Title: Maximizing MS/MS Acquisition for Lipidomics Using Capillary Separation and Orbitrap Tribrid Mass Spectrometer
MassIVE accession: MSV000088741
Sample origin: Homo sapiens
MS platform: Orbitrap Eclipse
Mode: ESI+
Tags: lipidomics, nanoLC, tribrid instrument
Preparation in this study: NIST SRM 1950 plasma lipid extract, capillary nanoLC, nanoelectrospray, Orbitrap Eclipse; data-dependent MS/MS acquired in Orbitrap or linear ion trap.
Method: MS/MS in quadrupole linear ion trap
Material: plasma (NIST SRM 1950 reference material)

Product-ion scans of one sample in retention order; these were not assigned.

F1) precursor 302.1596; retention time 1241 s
54.8930 9
57.0251 5
81.0470 2
84.9871 4
98.9761 100
102.0520 9
123.1510 2
163.0050 4
201.9640 3
213.1540 16
249.1121 2
267.2620 3
284.0020 3

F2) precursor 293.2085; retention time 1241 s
56.9571 7
59.0080 3
69.0430 5
71.0691 9
81.0610 6
83.0781 3
85.0421 6
95.0750 8
97.0221 4
99.0541 2
101.0720 33
107.0200 3
109.1470 7
111.1451 2
121.1100 4
123.0260 39
135.0961 4
137.1390 4
148.9801 100
151.1450 3
162.9780 3
169.0610 2
177.1400 3
197.0310 4
202.0581 2
205.1590 2
209.0810 2
222.9961 3
237.1320 5
247.1251 3
275.2130 3

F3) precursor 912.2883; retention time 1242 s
80.9310 26
184.0211 26
356.7890 90
384.8720 100
399.7950 19
409.8381 23
426.9600 35
441.2680 23
441.7230 33
443.0221 28
471.9820 23
481.8311 26
483.8641 33
493.4290 57
494.2271 20
497.7910 20
508.9151 18
510.7030 19
511.0640 23
514.7340 34
534.8210 25
541.8240 20
556.2161 18
584.2340 17
589.1300 18
636.2240 18
639.9410 31
666.0340 18
668.3871 30
672.1800 19
683.8860 34
689.2850 22
714.1661 47
731.0860 30
756.1171 43
832.7031 18

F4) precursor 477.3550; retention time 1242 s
72.9500 21
91.0120 17
95.1280 13
109.1300 16
113.1140 10
117.0100 13
123.0190 23
126.0870 75
149.0461 56
150.0030 32
167.0380 61
167.9980 17
221.0831 48
222.0880 54
225.0260 71
226.0051 58
226.9620 15
239.0360 92
240.0161 83
281.1150 21
281.9861 16
295.1380 37
295.9440 48
296.3051 30
299.0580 62
300.0201 86
314.0870 15
355.8850 14
365.2650 11
369.2060 30
370.2111 100
382.2931 50
421.2240 34
441.4501 11
449.4590 11
459.4271 36

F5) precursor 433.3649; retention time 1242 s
57.0090 58
68.9921 3
71.0691 100
81.0501 3
83.0290 3
85.0960 83
95.0481 2
119.1320 19
120.1020 11
123.1230 7
135.0560 6
136.0491 4
141.0961 3
149.0220 74
151.1300 3
165.9430 2
166.9950 10
216.1680 3
321.1650 3
368.3521 3
377.1450 5
415.3541 3
416.2371 3

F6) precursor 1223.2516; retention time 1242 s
98.0330 6
126.1080 10
140.1370 11
154.0851 10
168.1741 6
182.1250 3
196.1360 2
207.1521 3
224.2101 100
241.2151 15
267.1950 4
285.2701 6
745.2891 5

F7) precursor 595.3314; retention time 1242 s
80.9731 2
121.0621 2
124.8720 3
184.0790 8
223.1081 4
281.1441 4
285.0381 3
286.3410 100
298.9110 5
299.2250 11
355.0500 8
409.2830 2
455.4101 3
483.1650 12
483.5491 3
493.2700 7
493.6941 5
535.4951 3
539.3090 8
577.4531 8
578.2770 52

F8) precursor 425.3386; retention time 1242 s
56.9230 48
68.9840 46
71.0010 27
81.0930 26
83.1110 14
84.9920 33
97.0400 29
100.9350 36
109.1460 31
109.9680 13
121.1570 18
123.1571 35
125.1390 14
139.0960 20
149.0700 17
150.1801 14
184.1021 25
191.1971 13
202.2000 31
204.0880 23
228.0950 12
228.9390 77
258.1550 12
271.0440 60
300.1510 18
311.1451 25
314.0400 23
326.2420 64
339.2290 16
341.3781 16
349.0260 19
368.4341 27
369.2960 16
370.3221 100
408.3910 41
409.2970 13

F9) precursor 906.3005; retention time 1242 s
80.9940 34
82.9850 35
86.0380 38
95.0240 45
97.0730 37
102.0890 100
109.1191 28
111.0640 44
137.1110 32
167.1010 24
183.9890 82
236.2111 30
284.8121 33
299.0751 48
301.0370 52
355.0680 81
356.0840 24
358.7200 67
359.0461 54
359.9290 42
383.4571 26
415.8570 25
423.2480 25
429.2151 25
465.2521 36
488.0620 30
520.0660 31
572.7320 28
581.3710 33
591.2090 36
607.4730 23
693.4580 24
695.6520 31
715.5720 24
753.8931 40
817.3831 27

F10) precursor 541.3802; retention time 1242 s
123.1620 5
124.1330 2
284.3200 4
340.2430 17
341.2701 31
373.1610 10
429.2921 75
485.3110 100
486.1681 3
523.3810 2

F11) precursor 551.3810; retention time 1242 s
73.0691 5
85.9621 5
90.9390 3
104.1311 54
146.9380 6
149.0140 15
150.0000 4
167.0330 9
168.0650 4
183.9391 5
221.1281 29
222.0681 23
225.0210 22
226.0800 14
227.1390 5
227.9210 2
239.0370 43
240.0780 34
282.0760 4
295.0700 11
296.0470 11
299.1300 15
300.0140 17
315.3240 3
327.0150 3
346.2020 6
354.8120 3
368.9420 4
369.3030 7
370.1610 17
383.0981 17
439.2101 43
492.3350 100
495.3100 25
515.5031 3
533.4240 5

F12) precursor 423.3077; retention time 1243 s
56.9580 43
69.0700 29
71.0990 32
81.0650 18
83.0891 27
95.0930 32
109.0290 29
110.0651 13
111.0750 27
121.1591 17
123.1030 23
135.0020 21
137.0120 13
138.0720 16
139.0521 18
148.8990 28
158.8560 24
171.0301 13
173.0711 20
174.9630 14
187.1150 18
189.0060 22
237.0640 13
241.0410 14
255.1060 34
261.0540 14
271.0021 22
283.1630 18
311.1510 96
337.1550 14
341.2840 68
359.1270 69
363.2751 40
367.2891 100
387.3540 14
405.3600 59

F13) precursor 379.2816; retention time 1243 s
57.0620 49
68.9680 36
71.0690 73
81.0641 73
83.0540 51
95.0780 100
105.1130 27
109.1131 82
111.0270 32
121.0790 24
123.1390 80
133.1210 23
135.0750 19
137.0870 22
149.1360 16
151.0850 20
153.1491 28
163.1820 21
173.0851 46
186.9760 21
194.9560 28
199.1380 30
213.1971 16
227.1931 16
232.1390 70
237.1390 16
250.0721 94
263.0481 29
267.2001 23
293.1470 18
319.1560 44
323.0010 19
323.3020 22
337.1370 40
347.2331 20
361.3030 49

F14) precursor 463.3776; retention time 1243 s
56.9221 14
67.0220 6
69.0270 6
71.1040 17
72.9910 13
81.0200 11
83.1201 13
90.9800 14
95.0530 15
97.0870 10
109.0620 20
111.0431 13
123.1290 10
125.0340 19
127.0090 15
137.0560 10
139.1140 8
149.0360 10
151.0680 7
167.0220 19
177.0161 21
179.0981 11
222.9671 9
341.9731 15
351.2110 14
359.1130 34
360.0080 100
385.2701 13
386.2050 7
399.3170 8
403.4270 19
407.2531 67
427.4620 12
430.0460 31
430.3840 8
445.3900 30

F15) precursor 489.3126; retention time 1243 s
56.9880 9
109.1330 3
127.0701 20
128.0831 8
327.3311 45
328.2890 100
377.2531 8
433.2810 11

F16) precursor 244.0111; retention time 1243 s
54.9631 77
56.9950 4
58.0030 3
72.9570 23
81.0461 4
83.0721 100
84.9410 4
85.8951 2
97.0910 4
100.1150 2
102.9280 2
111.0520 2
112.0370 8
123.1500 4
125.0920 2
129.9561 4
131.9250 4
139.0531 2
140.9860 3
141.8720 5
145.0061 4
153.1641 2
157.8530 5
159.9670 24
162.0661 4
163.0500 4
170.0740 3
188.0560 9
191.1130 3
198.1240 4
201.9170 3
213.8950 4
216.0341 10
226.1210 12
234.0650 2

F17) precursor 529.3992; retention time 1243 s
104.1200 78
184.0190 100
258.0941 3
346.3330 3
511.4521 22

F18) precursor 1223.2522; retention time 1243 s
98.0370 8
112.0831 9
113.0890 3
126.1260 15
127.0050 5
140.0700 12
141.1270 5
154.1801 12
155.0780 5
168.1620 8
169.0910 3
207.1840 3
224.1871 100
225.1761 65
241.2870 12
242.2601 8
267.2000 3
268.2180 4
285.2601 6
286.2290 5
745.2170 3
746.2210 7

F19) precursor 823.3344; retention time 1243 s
71.0071 5
74.0210 3
81.0280 11
83.0671 10
85.0260 7
86.0441 3
95.1090 11
97.1120 14
107.0361 4
109.0421 100
123.0500 5
126.0411 3
127.0891 9
140.1720 8
141.9991 4
144.1830 7
152.0400 13
158.1440 5
170.0761 45
184.1021 21
188.0020 10
267.2340 7
310.2271 8
360.3800 4
485.3681 3
486.3720 8
490.1000 63
490.6750 4
533.8760 12
534.2770 11
618.1680 9
623.5180 4
636.4590 3
640.6331 22
764.6860 6
772.4631 3

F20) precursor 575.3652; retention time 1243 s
151.0520 2
184.1480 2
198.0930 3
407.1860 5
441.2801 3
463.2920 32
501.2460 3
519.2861 100
557.3660 3

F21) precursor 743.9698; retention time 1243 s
97.0400 13
221.0400 12
240.1530 10
266.2751 12
287.0840 9
356.9940 13
358.6641 10
371.0690 9
384.8871 11
412.7531 42
426.7200 15
427.1620 11
427.9490 30
454.8480 40
468.7461 11
469.6840 19
470.1991 36
483.9550 11
490.0190 71
496.7241 63
497.1811 9
510.7440 9
511.7951 54
512.1860 19
526.0161 13
533.8730 39
536.8700 12
537.8830 10
538.9880 98
554.8840 12
562.0370 10
565.0420 17
570.8360 8
578.8900 30
620.9080 100
726.0031 10

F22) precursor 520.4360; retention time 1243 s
59.9890 2
85.0611 3
104.1251 63
159.0220 3
184.0910 100
258.1220 3
337.2920 2
383.3700 4
464.3150 2
502.3910 13

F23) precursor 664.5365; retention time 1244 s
184.1220 6
227.2280 100
414.8051 3
439.1891 5
440.2210 10
495.2710 5
496.3770 20
513.7030 2
540.9810 2
551.2870 6
552.3151 29
608.4310 12
622.9020 3

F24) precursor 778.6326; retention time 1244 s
85.9760 3
124.9790 2
142.0020 10
184.0580 32
184.9630 7
186.1800 2
206.0150 4
239.2441 4
240.2910 5
305.9670 2
307.0150 2
329.2151 4
441.3510 100
496.4080 2
595.4691 7
637.3700 3

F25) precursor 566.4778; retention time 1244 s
71.0200 2
81.0670 3
83.1050 2
85.0420 3
95.0800 3
97.0650 2
104.1110 3
109.0790 4
121.0740 2
123.0871 8
135.1360 6
147.1360 8
149.0780 4
161.1041 8
175.1290 5
189.2050 3
203.0641 3
233.2970 4
243.1710 4
257.1440 3
259.2101 2
287.2361 3
311.3810 4
368.4090 51
369.4190 100
370.0551 3
410.3490 2
425.2910 7
507.1130 3
507.4450 2
510.3540 9

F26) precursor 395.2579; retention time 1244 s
56.9870 11
68.9520 4
70.9750 6
81.0630 4
83.1201 6
85.0290 3
95.0910 5
109.1470 6
111.0800 4
121.1240 3
123.1170 2
125.0201 2
149.1270 4
163.1141 2
227.1071 5
265.0981 3
283.1671 28
293.1201 2
325.1701 3
339.2130 100
362.1580 4
377.1710 5

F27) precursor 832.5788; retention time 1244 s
85.9981 8
125.0971 2
146.8930 4
167.1790 2
184.0681 100
185.1170 5
225.0550 4
238.9591 6
261.9450 4
262.2710 36
280.1701 8
285.0660 2
298.9620 6
301.1241 2
355.0020 10
355.3820 3
359.0520 3
413.2410 9
413.9541 3
441.2521 3
442.2910 3
472.4100 3
490.4130 19
649.6680 13
650.0930 3
773.5601 11
814.6201 5

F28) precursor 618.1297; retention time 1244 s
69.0201 5
73.9681 11
97.1200 25
114.0780 11
140.0040 8
158.0820 10
357.6770 7
384.8410 4
385.8080 16
400.6660 7
427.7350 6
428.1851 4
443.0081 2
469.8440 12
484.7751 3
490.0440 100
511.9240 8
526.9800 4
534.0000 33
554.0071 7
574.1960 7

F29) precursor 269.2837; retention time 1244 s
54.9571 56
56.9781 24
68.9710 37
71.0350 10
81.0460 7
83.0711 27
85.0461 6
93.0520 2
95.0420 8
97.1021 19
99.0301 100
107.0330 3
109.1210 7
111.0950 9
121.0870 4
123.0950 5
125.0770 5
135.0890 3
144.9910 2
153.0440 4
171.1010 3
181.1100 2
185.0650 4
195.1060 3
199.1200 3
213.1690 6
227.2410 4
251.1210 5

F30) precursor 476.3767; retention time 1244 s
71.0310 3
73.0360 9
82.9891 3
91.0700 8
97.0741 4
117.0800 20
126.0220 20
149.0070 46
159.1170 8
166.9881 43
199.1481 12
221.0260 59
223.1611 3
225.0390 74
226.9700 14
229.0681 4
239.0040 79
265.3210 6
281.1230 14
284.8040 4
285.1870 3
294.7170 4
295.1421 57
299.0851 76
307.1880 5
308.1070 6
313.0251 13
339.2430 19
354.9290 8
355.3020 3
363.2040 7
364.1600 17
369.1390 60
381.3091 100
420.2530 3
441.3270 5

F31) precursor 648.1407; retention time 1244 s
66.9430 37
81.0410 3
109.1141 100
127.1401 7
144.1810 9
152.0661 12
170.1131 46
183.9550 9
188.0840 16

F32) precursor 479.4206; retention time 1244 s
69.0370 6
70.9940 8
80.9750 10
82.9681 8
85.0870 8
86.0540 8
88.0250 16
89.0390 10
97.1210 10
104.0900 18
108.9880 5
111.1261 10
123.0671 8
125.1651 8
137.1070 5
139.0760 9
142.0620 100
143.1421 30
148.9500 7
151.1781 6
163.1321 7
167.0310 7
177.1150 6
181.0350 5
184.1060 6
193.0460 8
202.1090 5
203.1341 7
217.2141 7
307.1700 11
339.3070 14
420.4990 9
427.3350 9
444.4481 6
445.4611 20
462.4151 8

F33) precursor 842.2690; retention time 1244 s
125.0311 18
138.0480 26
184.0810 84
185.1431 7
208.1820 15
262.1700 52
277.7291 6
279.0881 12
321.3900 13
358.9710 8
384.7920 7
444.0700 8
517.4720 10
518.1810 12
518.6230 12
541.9200 7
570.0610 7
600.0580 100
600.6440 8
601.9700 8
620.0090 7
623.9710 10
642.1800 7
643.8220 6
652.1111 12
656.0410 31
656.3981 12
659.5521 19
664.0331 8
694.1350 8
754.3110 8
778.5000 6
783.5140 14
824.0970 25
824.4660 8
824.8701 7

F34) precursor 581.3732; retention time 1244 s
68.9351 5
81.0430 6
95.0420 11
104.0090 13
105.0430 7
109.0221 8
169.0581 9
179.1481 6
184.0561 18
197.1051 50
224.1100 6
253.2081 6
285.0951 5
295.0800 13
306.9570 5
313.1700 7
325.2180 9
337.0410 5
357.2590 8
367.2540 6
370.3411 5
383.2391 7
393.0710 6
395.1630 5
411.1241 97
411.7501 6
413.2310 13
440.2761 6
441.3360 9
469.2630 43
469.7050 5
514.4700 5
521.3190 24
525.3270 100
545.4921 17
563.5700 6

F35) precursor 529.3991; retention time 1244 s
104.0800 77
105.1281 20
184.0271 100
185.0051 29
216.9630 3
259.0320 3
347.2630 3
369.3720 4
457.3380 5
474.4420 5
512.4470 23
513.3130 4

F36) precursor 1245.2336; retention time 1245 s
104.0720 13
238.8460 12
335.2300 20
437.2040 27
445.5320 35
466.7671 31
468.2160 26
476.7680 50
510.8120 19
512.4561 81
513.4810 20
520.6510 14
532.2700 66
565.4310 22
570.9420 16
589.3620 31
653.2530 37
687.2411 35
696.1170 68
706.3790 32
733.7161 14
820.7661 31
830.2720 16
850.0870 34
940.9420 15
974.0981 33
984.9001 100
1062.8630 35
1186.2220 26

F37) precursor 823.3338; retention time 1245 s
73.9540 3
81.0011 2
86.1060 7
95.0781 3
97.0990 4
104.0320 2
109.1391 42
110.1140 8
124.0600 2
127.0880 3
140.0300 4
144.0710 3
152.0290 5
158.0570 3
170.0890 12
171.0190 4
184.0930 100
184.8470 2
185.1770 2
187.9971 4
308.3040 3
310.3170 2
311.3511 3
489.9930 10
490.3590 8
490.8550 7
512.5340 5
533.8201 2
535.0571 6
556.9040 4
619.4360 3
641.4971 25
704.5610 2
765.5130 10
788.4551 2
806.7550 7

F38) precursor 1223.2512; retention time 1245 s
97.0710 3
98.0460 13
98.9870 3
99.8921 3
112.0991 23
126.1530 20
127.1490 3
140.1391 13
141.1520 16
154.1330 16
154.9490 12
168.1631 9
182.9590 3
196.1741 4
207.1160 3
224.1720 80
225.1641 100
226.2240 31
241.1891 14
242.1470 15
243.0871 10
267.9500 7
268.2730 5
285.1981 3
286.1100 14
512.2060 4
522.0560 4
637.5040 5
670.3250 3
703.2300 4
747.3630 5
761.6251 3
818.8060 4
820.8690 4
945.9471 3
1017.2870 3

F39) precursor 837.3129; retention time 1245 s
81.0391 15
83.1050 14
85.0650 10
93.0421 5
95.0660 21
97.0620 5
109.1350 26
112.8740 9
123.0360 14
124.8911 4
136.1621 6
137.0490 6
183.9520 26
196.9920 6
211.1460 4
251.2661 7
263.2040 64
265.1600 7
267.2680 100
281.2050 64
298.0581 9
306.1810 7
310.2970 20
386.8951 6
461.9440 5
470.9611 8
476.8701 4
506.0110 7
512.2350 6
570.1310 6
605.9790 6
618.1640 5
661.1111 5
737.3170 4
765.8590 5
777.1360 4

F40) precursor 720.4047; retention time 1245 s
70.9061 2
84.9500 2
86.0170 3
101.9740 3
103.9970 3
153.0080 2
184.0320 100
185.0250 9
195.8740 4
224.2531 2
267.0231 2
314.2680 42
315.1821 3
329.2390 11
367.0621 4
388.9370 8
389.3221 5
407.1530 19
442.3141 3
450.3511 2
531.4351 3
570.3320 2
571.2250 2
580.1040 2
640.2750 4
649.4270 3
660.4091 14
